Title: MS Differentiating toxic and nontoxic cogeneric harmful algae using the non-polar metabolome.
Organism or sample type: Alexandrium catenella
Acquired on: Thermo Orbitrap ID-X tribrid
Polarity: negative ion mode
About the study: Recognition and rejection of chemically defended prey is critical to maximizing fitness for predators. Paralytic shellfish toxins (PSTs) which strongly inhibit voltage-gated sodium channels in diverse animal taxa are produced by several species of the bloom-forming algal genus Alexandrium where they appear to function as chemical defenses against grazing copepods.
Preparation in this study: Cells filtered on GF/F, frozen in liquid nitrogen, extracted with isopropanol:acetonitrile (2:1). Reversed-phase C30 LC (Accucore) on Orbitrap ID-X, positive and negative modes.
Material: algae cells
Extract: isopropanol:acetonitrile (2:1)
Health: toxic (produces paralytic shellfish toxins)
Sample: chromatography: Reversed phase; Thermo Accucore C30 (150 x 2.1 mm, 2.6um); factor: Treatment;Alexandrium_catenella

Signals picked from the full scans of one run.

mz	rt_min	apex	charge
375.236	2.11	3.2e5	-
670.417	2.11	3.1e5	1
847.452	2.11	2.7e5	1
875.444	2.11	2.4e5	1
879.478	2.11	2.2e5	1
940.386	2.11	1.7e5	-
170.833	2.11	1.7e5	-
401.235	2.11	1.6e5	-
458.162	2.11	1.4e5	-
610.473	2.11	1.4e5	-
513.311	2.11	1.4e5	-
775.431	2.11	1.4e5	1
401.164	2.11	1.2e5	-
557.336	2.11	1.2e5	-
488.227	2.11	1.1e5	-
845.460	2.11	8.9e4	-
741.443	2.11	8.8e4	-
531.319	2.11	1.8e5	-
419.032	2.11	8.7e4	-
841.438	2.12	2.7e5	1
411.348	2.12	2.3e5	-
791.426	2.12	2.1e5	1
423.007	2.12	1.3e5	-
957.432	2.12	9.6e4	1
662.346	2.13	3.7e5	1
401.270	2.13	2.9e5	1
355.191	2.13	2.4e5	-
719.140	2.13	2.3e5	1
341.212	2.13	2.1e5	-
854.543	2.13	2.1e5	1
455.317	2.13	1.7e5	-
871.565	2.13	1.6e5	1
639.388	2.13	1.5e5	-
719.257	2.13	1.4e5	1
922.554	2.13	9.5e4	1
1025.076	2.13	9.4e4	-
423.291	2.14	3.0e5	1
845.471	2.14	2.8e5	-
691.427	2.14	1.8e5	-
341.004	2.14	1.2e5	-
511.269	2.15	5.1e5	1
1305.710	2.15	3.7e5	1
833.437	2.15	3.3e5	1
749.425	2.15	2.8e5	1
409.332	2.15	1.9e5	-
345.104	2.15	1.5e5	-
1067.544	2.15	1.3e5	1
469.030	2.15	1.1e5	-
678.443	2.15	9.8e4	-
665.403	2.15	9.7e4	-
988.963	2.15	9.7e4	-
963.567	2.15	8.6e4	-
787.428	2.15	8.5e4	-
395.247	2.16	3.8e5	1
720.352	2.16	3.6e5	1
686.448	2.16	1.2e5	-
387.026	2.16	1.1e5	-
744.454	2.16	8.6e4	-
271.228	2.17	3.3e5	-
862.532	2.17	2.4e5	1
959.502	2.17	1.4e5	1
308.998	2.17	1.2e5	-
799.428	2.17	1.2e5	-
651.305	2.17	9.8e4	-
903.440	2.17	9.6e4	-
399.254	2.18	3.8e5	1
866.510	2.18	3.6e5	1
620.401	2.18	3.3e5	1
1283.545	2.18	2.6e5	1
966.541	2.18	2.1e5	1
918.990	2.18	1.9e5	-
746.449	2.18	1.5e5	-
1190.737	2.18	1.3e5	-
653.406	2.18	1.1e5	-
962.564	2.18	1.1e5	-
972.554	2.18	1.0e5	-
1289.488	2.18	9.3e4	-
691.398	2.19	1.2e5	-
757.438	2.19	1.1e5	-
367.264	2.19	9.1e4	-
739.431	2.20	5.3e5	1
655.421	2.20	3.9e5	1
656.190	2.20	3.6e5	-
935.484	2.20	3.3e5	1
961.517	2.20	2.4e5	1
815.405	2.20	2.2e5	1
439.274	2.20	2.2e5	-
864.548	2.20	2.1e5	-
1261.381	2.20	1.9e5	1
755.426	2.20	1.8e5	1
769.414	2.20	1.7e5	-
562.323	2.20	1.2e5	-
459.312	2.20	1.2e5	-
1275.361	2.20	1.1e5	1
655.370	2.20	9.8e4	-
583.001	2.20	9.0e4	-
1169.575	2.20	8.5e4	-
1075.511	2.20	8.4e4	-
881.494	2.21	3.0e5	-
1465.970	2.21	2.0e5	-
